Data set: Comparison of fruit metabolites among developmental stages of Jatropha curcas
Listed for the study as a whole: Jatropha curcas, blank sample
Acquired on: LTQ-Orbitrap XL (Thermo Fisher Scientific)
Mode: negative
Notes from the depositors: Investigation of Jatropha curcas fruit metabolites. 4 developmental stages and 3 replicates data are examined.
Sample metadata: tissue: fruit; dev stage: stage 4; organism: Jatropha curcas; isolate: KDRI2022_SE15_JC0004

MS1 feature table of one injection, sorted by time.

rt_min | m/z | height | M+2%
6.00 | 339.140 | 2.0e5 | -
6.00 | 291.048 | 1.8e5 | -
6.00 | 426.137 | 1.1e5 | -
6.00 | 159.030 | 1.0e5 | -
6.00 | 215.041 | 9.8e4 | -
6.00 | 246.074 | 8.7e4 | -
6.00 | 102.056 | 8.7e4 | -
6.00 | 195.058 | 7.8e4 | -
6.02 | 260.980 | 3.2e5 | -
6.02 | 764.242 | 3.2e5 | -
6.02 | 418.156 | 3.1e5 | -
6.02 | 854.275 | 1.0e5 | -
6.02 | 371.062 | 7.7e4 | -
6.02 | 128.035 | 7.7e4 | -
6.05 | 359.119 | 3.9e5 | -
6.05 | 105.019 | 2.4e5 | -
6.05 | 674.211 | 2.3e5 | -
6.05 | 764.743 | 1.4e5 | -
6.05 | 269.069 | 1.0e5 | -
6.05 | 539.182 | 9.9e4 | -
6.05 | 225.074 | 9.3e4 | -
6.05 | 217.048 | 7.5e4 | -
6.07 | 251.040 | 4.6e5 | -
6.07 | 271.066 | 2.1e5 | -
6.07 | 327.093 | 1.7e5 | -
6.07 | 580.208 | 1.5e5 | -
6.07 | 195.046 | 1.1e5 | -
6.07 | 654.245 | 1.1e5 | -
6.07 | 356.119 | 8.6e4 | -
6.07 | 124.991 | 7.7e4 | -
6.07 | 181.071 | 7.4e4 | -
6.10 | 451.122 | 4.0e5 | -
6.10 | 457.119 | 3.6e5 | -
6.10 | 225.055 | 2.2e5 | -
6.10 | 195.054 | 1.8e5 | -
6.10 | 269.060 | 1.8e5 | -
6.10 | 611.203 | 1.1e5 | -
6.10 | 453.119 | 1.1e5 | -
6.10 | 588.165 | 1.0e5 | -
6.10 | 432.553 | 9.0e4 | -
6.10 | 225.072 | 8.7e4 | -
6.10 | 227.077 | 7.8e4 | -
6.13 | 461.150 | 6.6e5 | -
6.13 | 255.072 | 5.9e5 | -
6.13 | 353.012 | 4.5e5 | -
6.13 | 225.065 | 4.0e5 | -
6.13 | 269.044 | 3.4e5 | -
6.13 | 269.041 | 2.8e5 | -
6.13 | 373.098 | 2.7e5 | -
6.13 | 247.040 | 2.4e5 | -
6.13 | 435.135 | 2.4e5 | -
6.13 | 589.101 | 2.1e5 | -
6.13 | 307.043 | 1.9e5 | -
6.13 | 513.122 | 1.8e5 | -
6.13 | 207.060 | 1.7e5 | -
6.13 | 471.135 | 1.6e5 | -
6.13 | 225.054 | 1.5e5 | -
6.13 | 321.963 | 1.4e5 | -
6.13 | 179.059 | 1.2e5 | -
6.13 | 269.062 | 9.8e4 | -
6.13 | 651.198 | 8.4e4 | -
6.13 | 371.119 | 8.0e4 | -
6.13 | 285.082 | 7.6e4 | -
6.13 | 225.048 | 7.4e4 | -
6.15 | 419.140 | 6.7e5 | -
6.15 | 364.124 | 5.2e5 | -
6.15 | 581.192 | 3.6e5 | -
6.15 | 225.057 | 3.1e5 | -
6.15 | 341.072 | 2.8e5 | -
6.15 | 277.023 | 2.7e5 | -
6.15 | 269.058 | 2.4e5 | -
6.15 | 225.067 | 2.3e5 | -
6.15 | 558.175 | 2.2e5 | -
6.15 | 653.214 | 1.8e5 | -
6.15 | 488.161 | 1.6e5 | -
6.15 | 365.012 | 1.1e5 | -
6.15 | 444.171 | 1.1e5 | -
6.15 | 225.070 | 1.1e5 | -
6.15 | 221.067 | 1.1e5 | -
6.15 | 179.044 | 8.5e4 | -
6.15 | 449.150 | 8.5e4 | -
6.18 | 143.035 | 7.1e5 | -
6.18 | 113.024 | 7.1e5 | -
6.18 | 209.067 | 7.0e5 | -
6.18 | 447.135 | 4.6e5 | -
6.18 | 515.065 | 4.5e5 | -
6.18 | 361.098 | 4.3e5 | -
6.18 | 357.103 | 4.3e5 | -
6.18 | 537.166 | 4.1e5 | -
6.18 | 355.088 | 2.9e5 | -
6.18 | 618.224 | 1.5e5 | -
6.18 | 275.044 | 1.1e5 | -
6.18 | 207.014 | 1.1e5 | -
6.18 | 389.129 | 1.0e5 | -
6.18 | 699.218 | 9.4e4 | -
6.21 | 399.025 | 7.3e5 | 62
6.21 | 225.057 | 3.3e5 | -
6.21 | 433.119 | 2.1e5 | -
6.21 | 706.240 | 1.9e5 | -
6.21 | 478.096 | 1.9e5 | -
6.21 | 179.053 | 1.7e5 | -
6.21 | 345.096 | 1.6e5 | -
6.21 | 680.120 | 1.4e5 | -
6.21 | 345.114 | 1.2e5 | -
6.21 | 600.154 | 1.1e5 | -
6.21 | 240.028 | 9.9e4 | -
6.21 | 335.038 | 9.6e4 | -
6.21 | 403.019 | 9.4e4 | -
6.21 | 344.978 | 8.3e4 | -
6.21 | 446.079 | 7.5e4 | -
6.21 | 179.051 | 7.5e4 | -
6.23 | 405.151 | 6.9e5 | -
6.23 | 440.140 | 5.9e5 | -
6.23 | 131.035 | 3.8e5 | -
6.23 | 300.049 | 3.5e5 | -
6.23 | 406.075 | 2.8e5 | -
6.23 | 582.143 | 2.7e5 | -
6.23 | 475.130 | 2.6e5 | -
6.23 | 443.107 | 2.4e5 | -
6.23 | 420.091 | 2.3e5 | -
6.23 | 130.051 | 2.2e5 | -
6.23 | 785.222 | 1.9e5 | -
6.23 | 473.150 | 1.8e5 | -
6.23 | 355.110 | 1.7e5 | -
6.23 | 175.047 | 1.6e5 | -
6.23 | 441.064 | 1.5e5 | -
6.23 | 369.044 | 1.5e5 | -
6.23 | 820.211 | 1.5e5 | -
6.23 | 442.156 | 1.4e5 | -
6.23 | 347.119 | 8.5e4 | -
6.23 | 518.067 | 7.8e4 | -
6.23 | 179.061 | 7.7e4 | -
6.23 | 317.109 | 7.7e4 | -
6.23 | 398.130 | 7.3e4 | -
6.26 | 368.119 | 5.7e5 | -
6.26 | 389.093 | 4.9e5 | -
6.26 | 147.030 | 4.6e5 | -
6.26 | 292.067 | 3.9e5 | -
6.26 | 327.056 | 3.5e5 | -
6.26 | 205.035 | 3.5e5 | -
6.26 | 330.023 | 3.4e5 | -
6.26 | 292.991 | 3.3e5 | -
6.26 | 125.024 | 3.2e5 | -
6.26 | 151.061 | 2.5e5 | -
6.26 | 241.056 | 1.9e5 | -
6.26 | 461.114 | 1.7e5 | -
6.26 | 263.017 | 1.6e5 | -
6.26 | 517.163 | 1.4e5 | -
6.26 | 505.987 | 1.4e5 | -
6.26 | 748.191 | 1.2e5 | -
6.26 | 165.048 | 9.2e4 | -
6.26 | 642.164 | 8.4e4 | -
6.26 | 425.080 | 8.4e4 | -
6.29 | 167.056 | 4.5e5 | -
6.29 | 473.114 | 3.4e5 | -
6.29 | 447.098 | 3.3e5 | -
6.29 | 672.138 | 2.7e5 | -
6.29 | 662.214 | 1.8e5 | -
6.29 | 401.093 | 1.5e5 | -
6.29 | 635.107 | 1.5e5 | -
6.29 | 697.203 | 1.4e5 | -
6.29 | 223.049 | 1.4e5 | -
6.29 | 551.181 | 1.3e5 | -
6.29 | 354.140 | 1.1e5 | -
6.29 | 601.101 | 9.9e4 | -
6.29 | 223.042 | 9.4e4 | -
6.29 | 751.213 | 9.3e4 | -
6.29 | 313.041 | 9.1e4 | -
6.29 | 179.042 | 9.1e4 | -
6.29 | 919.314 | 8.6e4 | -
6.29 | 603.117 | 7.9e4 | -
6.32 | 301.077 | 5.5e5 | -
6.32 | 549.130 | 4.1e5 | -
6.32 | 262.981 | 2.5e5 | -
6.32 | 309.023 | 2.4e5 | -
6.32 | 595.172 | 2.3e5 | -
6.32 | 338.109 | 2.0e5 | -
6.32 | 559.055 | 1.8e5 | -
6.32 | 593.156 | 1.6e5 | -
6.32 | 924.258 | 1.4e5 | -
6.32 | 649.182 | 1.3e5 | -
6.32 | 440.088 | 1.2e5 | -
6.32 | 683.188 | 1.2e5 | -
6.32 | 505.036 | 1.1e5 | -
6.32 | 669.208 | 1.1e5 | -
6.32 | 815.230 | 8.2e4 | -
6.32 | 287.098 | 7.9e4 | -
6.32 | 438.097 | 7.6e4 | -
6.32 | 857.180 | 7.4e4 | -
6.34 | 886.303 | 6.9e5 | 11
6.34 | 781.201 | 5.6e5 | -
6.34 | 1143.365 | 3.3e5 | -
6.34 | 439.076 | 2.8e5 | -
6.34 | 849.271 | 2.5e5 | -
6.34 | 639.198 | 2.3e5 | -
6.34 | 921.293 | 2.3e5 | -
6.34 | 535.150 | 2.0e5 | -
6.34 | 1228.419 | 1.9e5 | -
6.34 | 471.075 | 1.8e5 | -
6.34 | 799.235 | 1.8e5 | -
6.34 | 561.106 | 1.6e5 | -
6.34 | 551.146 | 1.4e5 | -
6.34 | 1153.290 | 1.4e5 | -
6.34 | 189.040 | 1.2e5 | -
6.34 | 813.250 | 9.8e4 | -
6.34 | 357.067 | 9.0e4 | -
6.34 | 991.297 | 8.3e4 | -
6.34 | 659.393 | 7.8e4 | -
6.34 | 199.014 | 7.6e4 | -
6.37 | 267.072 | 6.5e5 | -
6.37 | 951.302 | 5.3e5 | -
6.37 | 1115.335 | 3.1e5 | -
6.37 | 1123.317 | 2.6e5 | -
6.37 | 813.191 | 2.4e5 | -
6.37 | 299.098 | 1.8e5 | -
6.37 | 746.220 | 1.8e5 | -
6.37 | 891.282 | 1.6e5 | -
6.37 | 531.156 | 1.5e5 | -
6.37 | 905.261 | 1.5e5 | -
6.37 | 1465.432 | 1.4e5 | -
6.37 | 477.131 | 1.2e5 | -
6.37 | 1403.429 | 1.2e5 | -
6.37 | 380.086 | 1.1e5 | -
6.37 | 343.088 | 9.7e4 | -
6.37 | 349.105 | 8.3e4 | -
6.40 | 1161.377 | 7.0e5 | 20
6.40 | 1413.955 | 4.0e5 | -
6.40 | 1308.422 | 1.4e5 | -
6.40 | 1074.327 | 1.3e5 | -
6.40 | 1137.361 | 1.2e5 | -
6.40 | 863.287 | 1.1e5 | -
6.40 | 1307.418 | 1.0e5 | -
6.40 | 135.032 | 1.0e5 | -
6.40 | 1293.419 | 9.2e4 | -
6.42 | 1242.898 | 3.4e5 | -
6.42 | 729.253 | 3.0e5 | -
6.42 | 729.198 | 2.1e5 | -
6.42 | 387.103 | 2.0e5 | -
6.42 | 1243.401 | 1.3e5 | -
6.45 | 404.104 | 6.0e5 | -
6.45 | 729.207 | 2.6e5 | -
6.45 | 729.278 | 8.8e4 | -
6.48 | 514.177 | 2.2e5 | -
6.48 | 565.071 | 1.7e5 | -
6.51 | 722.201 | 2.1e5 | -
6.51 | 387.128 | 1.7e5 | -
6.51 | 341.095 | 1.3e5 | -
6.51 | 729.186 | 1.3e5 | -
6.51 | 903.266 | 1.1e5 | -
6.51 | 856.293 | 9.3e4 | -
6.54 | 899.279 | 3.4e5 | -
6.54 | 683.205 | 3.3e5 | -
6.54 | 1416.441 | 1.5e5 | -
6.54 | 667.193 | 1.5e5 | -
6.54 | 1245.382 | 1.4e5 | -
6.54 | 1262.424 | 1.3e5 | -
6.54 | 1074.828 | 1.1e5 | -
6.54 | 1416.946 | 1.1e5 | -
6.54 | 1136.859 | 7.7e4 | -
6.56 | 725.681 | 6.6e5 | -
6.56 | 903.193 | 6.5e5 | 59
6.56 | 896.738 | 6.3e5 | -
6.56 | 1067.795 | 4.7e5 | -
6.56 | 1409.912 | 3.5e5 | -
6.56 | 1238.853 | 3.2e5 | -
6.56 | 920.308 | 2.8e5 | -
6.56 | 726.182 | 2.7e5 | -
6.56 | 554.623 | 2.7e5 | -
6.56 | 842.313 | 2.0e5 | -
6.56 | 1411.414 | 1.8e5 | -
6.56 | 1109.301 | 1.6e5 | -
6.56 | 1374.447 | 1.5e5 | -
6.56 | 639.198 | 1.4e5 | -
6.56 | 782.205 | 1.4e5 | -
6.56 | 491.124 | 1.3e5 | -
6.56 | 500.198 | 1.2e5 | -
6.56 | 875.251 | 1.2e5 | -
6.56 | 1404.434 | 8.7e4 | -
6.56 | 555.124 | 8.3e4 | -
6.59 | 1032.333 | 7.1e5 | 11
6.59 | 933.292 | 3.3e5 | -
6.59 | 771.239 | 3.0e5 | -
6.59 | 1110.252 | 2.5e5 | -
6.59 | 1495.406 | 2.0e5 | -
6.59 | 1123.315 | 1.9e5 | -
6.59 | 1153.290 | 1.8e5 | -
6.59 | 593.192 | 1.6e5 | -
6.59 | 1056.339 | 1.5e5 | -
6.59 | 449.150 | 1.2e5 | -
6.59 | 547.161 | 1.1e5 | -
6.59 | 205.046 | 1.1e5 | -
6.59 | 149.009 | 8.8e4 | -
6.59 | 860.233 | 7.4e4 | -
6.62 | 471.075 | 6.9e5 | -
6.62 | 313.114 | 6.4e5 | -
6.62 | 545.219 | 5.2e5 | -
6.62 | 655.229 | 4.9e5 | -
6.62 | 875.287 | 4.8e5 | 12
6.62 | 891.282 | 4.4e5 | -
6.62 | 429.124 | 4.0e5 | -
6.62 | 591.176 | 3.4e5 | -
6.62 | 439.075 | 3.2e5 | -
6.62 | 515.064 | 2.2e5 | -
6.62 | 662.222 | 2.2e5 | -
6.62 | 518.118 | 1.9e5 | -
6.62 | 203.104 | 1.9e5 | -
6.62 | 745.224 | 1.8e5 | -
6.62 | 1148.208 | 1.5e5 | -
6.62 | 533.083 | 1.2e5 | -
6.62 | 505.140 | 1.2e5 | -
6.62 | 740.142 | 1.2e5 | -
6.62 | 473.114 | 1.1e5 | -
6.62 | 535.079 | 1.1e5 | -
6.62 | 112.987 | 1.1e5 | -
6.62 | 785.195 | 1.0e5 | -
6.62 | 443.080 | 1.0e5 | -
6.62 | 1004.337 | 9.6e4 | -
6.62 | 440.088 | 9.3e4 | -
6.62 | 681.208 | 7.8e4 | -
6.62 | 857.181 | 7.8e4 | -
6.62 | 176.002 | 7.4e4 | -
6.65 | 236.077 | 5.5e5 | -
6.65 | 593.156 | 3.5e5 | -
6.65 | 474.145 | 3.2e5 | -
6.65 | 349.090 | 2.2e5 | -
6.65 | 516.156 | 2.1e5 | -
6.65 | 828.262 | 1.6e5 | -
6.65 | 411.025 | 1.2e5 | -
6.65 | 550.197 | 1.1e5 | -
6.65 | 935.273 | 9.8e4 | -
6.65 | 327.093 | 9.6e4 | -
6.65 | 455.061 | 9.6e4 | -
6.65 | 845.276 | 8.3e4 | -
6.65 | 806.092 | 7.9e4 | -
6.65 | 852.269 | 7.9e4 | -
6.65 | 527.135 | 7.8e4 | -
6.68 | 174.041 | 3.9e5 | -
6.68 | 605.156 | 3.7e5 | -
6.68 | 419.140 | 3.3e5 | -
6.68 | 789.250 | 2.9e5 | -
6.68 | 297.082 | 2.6e5 | -
6.68 | 493.176 | 2.5e5 | -
6.68 | 132.030 | 2.3e5 | -
6.68 | 540.164 | 1.8e5 | -
6.68 | 503.161 | 1.6e5 | -
6.68 | 531.096 | 1.6e5 | -
6.68 | 519.156 | 8.7e4 | -
6.68 | 163.061 | 8.4e4 | -
6.68 | 275.017 | 8.4e4 | -
6.68 | 559.054 | 8.1e4 | -
6.68 | 319.007 | 7.5e4 | -
6.71 | 1095.345 | 3.4e5 | -
6.71 | 285.082 | 3.2e5 | -
6.71 | 670.219 | 2.1e5 | -
6.71 | 324.093 | 2.0e5 | -
6.71 | 336.093 | 1.6e5 | -
6.71 | 910.266 | 1.5e5 | -
6.71 | 311.062 | 1.2e5 | -
6.71 | 454.128 | 1.1e5 | -
6.71 | 843.224 | 9.3e4 | -
6.71 | 357.140 | 9.1e4 | -
6.71 | 188.980 | 9.1e4 | -
6.71 | 324.988 | 8.7e4 | -
6.71 | 439.156 | 7.9e4 | -
6.73 | 568.151 | 7.2e5 | -
6.73 | 242.067 | 6.6e5 | -
6.73 | 328.103 | 3.8e5 | -
6.73 | 890.276 | 3.4e5 | -
6.73 | 658.219 | 3.4e5 | -
6.73 | 211.082 | 3.2e5 | -
6.73 | 584.182 | 3.1e5 | -
6.73 | 368.083 | 2.7e5 | -
6.73 | 866.276 | 2.1e5 | -
6.73 | 404.112 | 2.0e5 | -
6.73 | 496.166 | 1.3e5 | -
6.73 | 165.077 | 1.0e5 | -
6.76 | 316.103 | 7.1e5 | -
6.76 | 219.014 | 6.7e5 | -
6.76 | 319.093 | 5.5e5 | -
6.76 | 138.056 | 5.2e5 | -
6.76 | 485.149 | 4.0e5 | -
6.76 | 661.208 | 2.9e5 | -
6.76 | 705.198 | 2.3e5 | -
6.76 | 827.265 | 2.1e5 | -
6.76 | 342.082 | 2.0e5 | -
6.76 | 281.077 | 2.0e5 | -
6.76 | 358.006 | 1.7e5 | -
6.76 | 514.132 | 1.7e5 | -
6.76 | 628.208 | 1.3e5 | -
6.76 | 396.069 | 1.1e5 | -
6.76 | 234.017 | 9.5e4 | -
6.76 | 698.124 | 7.5e4 | -
6.76 | 576.130 | 7.5e4 | -
6.79 | 360.093 | 4.7e5 | -
6.79 | 406.098 | 4.3e5 | -
6.79 | 362.109 | 3.6e5 | -
6.79 | 356.009 | 3.3e5 | -
6.79 | 261.072 | 3.0e5 | -
6.79 | 310.056 | 2.9e5 | -
6.79 | 172.017 | 2.7e5 | -
